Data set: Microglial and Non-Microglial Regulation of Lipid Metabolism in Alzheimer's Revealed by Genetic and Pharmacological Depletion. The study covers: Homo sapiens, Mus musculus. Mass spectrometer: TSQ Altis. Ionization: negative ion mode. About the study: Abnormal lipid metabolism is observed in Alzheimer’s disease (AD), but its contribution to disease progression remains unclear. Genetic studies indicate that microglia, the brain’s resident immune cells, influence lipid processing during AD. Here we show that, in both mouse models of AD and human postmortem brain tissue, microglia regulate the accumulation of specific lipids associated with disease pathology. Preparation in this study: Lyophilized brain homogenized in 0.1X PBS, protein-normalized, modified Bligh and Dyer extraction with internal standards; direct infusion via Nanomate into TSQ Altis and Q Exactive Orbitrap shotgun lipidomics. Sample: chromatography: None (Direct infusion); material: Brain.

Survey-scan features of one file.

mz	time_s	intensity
799.0	3	2.1e4
748.7	4	3.9e4
944.3	4	3.1e4
896.4	5	8.1e4
898.4	5	8.0e4
895.5	5	5.7e4
954.5	5	4.0e4
670.6	5	2.8e4
819.2	5	2.5e4
736.8	5	1.8e4
784.8	5	1.6e4
640.4	5	1.4e4
654.3	5	1.3e4
603.0	5	1.2e4
996.0	5	1.2e4
630.3	6	4.1e4
624.6	6	2.2e4
661.4	6	1.7e4
643.1	6	1.7e4
632.7	6	9.6e3
656.6	6	1.6e4
646.4	6	1.3e4
919.7	7	2.9e4
674.4	7	1.9e4
610.3	7	1.8e4
981.8	7	1.0e4
614.5	7	1.0e4
621.3	7	9.9e3
950.4	8	4.4e4
787.6	8	2.4e4
615.4	8	1.5e4
638.4	8	1.3e4
732.4	9	6.5e4
733.5	9	5.9e4
757.5	9	3.2e4
983.5	9	3.1e4
956.2	9	3.0e4
741.5	9	2.9e4
825.7	9	2.8e4
994.1	9	2.6e4
996.5	9	2.5e4
989.1	9	2.0e4
739.2	9	1.8e4
912.9	9	1.6e4
941.2	9	1.3e4
890.6	10	8.4e4
900.5	10	7.7e4
936.2	10	7.2e4
918.8	10	6.8e4
897.4	10	6.6e4
905.4	10	6.5e4
873.7	10	6.2e4
902.3	10	6.2e4
866.8	10	6.1e4
899.4	10	5.9e4
690.2	10	5.2e4
917.4	10	4.4e4
833.9	10	4.0e4
934.4	10	3.9e4
907.1	10	3.1e4
872.2	10	3.0e4
915.5	10	2.1e4
685.7	10	2.1e4
947.7	10	1.9e4
944.6	10	1.8e4
627.4	10	1.7e4
910.2	10	1.7e4
631.9	10	1.7e4
642.1	10	1.6e4
638.9	10	1.6e4
645.5	10	1.6e4
657.5	10	1.2e4
939.1	10	1.1e4
677.3	10	1.1e4
630.9	10	1.1e4
864.6	10	1.4e5
764.4	10	1.1e5
800.1	10	1.0e5
773.3	10	9.8e4
889.7	10	6.1e4
975.0	10	5.8e4
869.6	10	4.7e4
976.6	10	4.2e4
821.6	10	3.0e4
802.6	10	2.9e4
713.4	10	2.7e4
736.0	10	2.1e4
829.6	10	2.0e4
666.5	10	2.0e4
801.6	10	1.6e4
989.5	10	1.5e4
714.8	10	1.5e4
629.5	10	1.3e4
962.5	11	2.9e4
634.6	11	1.1e4
826.9	12	2.4e4
994.9	12	1.5e4
623.7	12	1.5e4
699.0	12	1.4e4
871.8	12	1.0e4
807.7	13	2.6e4
831.9	13	2.6e4
756.6	13	2.0e4
895.3	13	1.9e4
643.2	13	1.9e4
706.5	13	1.5e4
954.9	13	1.5e4
755.7	13	1.4e4
626.5	13	1.2e4
615.4	13	1.2e4
921.1	14	2.8e4
961.6	14	2.7e4
907.7	14	2.3e4
943.5	14	2.3e4
929.8	14	1.5e4
644.0	14	1.5e4
800.7	14	1.5e4
620.8	14	1.2e4
660.7	14	8.5e3
782.3	14	3.3e4
715.3	14	2.4e4
971.6	14	1.7e4
604.7	14	1.3e4
732.4	15	7.2e4
701.8	15	5.7e4
731.3	15	5.1e4
774.9	15	5.1e4
726.9	15	5.1e4
990.5	15	4.4e4
992.0	15	3.9e4
781.4	15	3.8e4
734.2	15	2.4e4
983.6	15	2.4e4
988.4	15	2.3e4
993.5	15	2.1e4
651.9	15	2.0e4
611.9	15	2.0e4
802.2	15	1.6e4
614.3	15	1.4e4
699.4	15	1.2e4
916.0	15	1.1e4
940.0	15	9.6e3
606.8	16	4.6e4
632.4	16	4.4e4
620.4	16	3.1e4
908.9	16	2.9e4
996.2	16	1.7e4
986.0	16	1.0e4
792.2	17	3.0e4
951.5	17	1.7e4
677.5	17	1.5e4
691.5	17	1.4e4
671.5	17	1.2e4
870.7	18	2.5e4
697.8	18	1.4e4
941.6	18	1.3e4
719.5	18	2.6e4
644.9	18	2.1e4
787.3	18	2.0e4
631.0	18	1.8e4
672.3	18	1.6e4
609.8	18	1.5e4
663.1	18	8.0e3
842.7	19	3.5e4
657.5	19	1.9e4
612.3	19	1.8e4
963.0	20	6.0e4
947.5	20	4.0e4
997.7	20	3.0e4
627.6	20	1.7e4
942.4	21	4.3e4
680.8	21	3.7e4
841.1	21	2.6e4
648.1	21	2.2e4
911.5	22	7.1e4
955.3	22	6.5e4
952.0	22	4.8e4
999.4	22	4.0e4
897.3	22	3.6e4
910.7	22	3.5e4
907.5	22	2.8e4
973.5	22	2.4e4
636.2	22	2.3e4
650.3	22	2.1e4
691.7	22	2.0e4
735.1	22	8.7e4
637.4	22	6.6e4
815.9	22	3.7e4
609.3	22	3.6e4
829.2	22	1.9e4
662.7	22	1.7e4
692.5	23	4.2e4
989.2	23	4.1e4
611.4	23	2.0e4
778.8	24	6.4e4
742.3	24	5.3e4
753.6	24	3.9e4
898.3	24	3.9e4
969.1	24	3.4e4
611.8	25	7.2e4
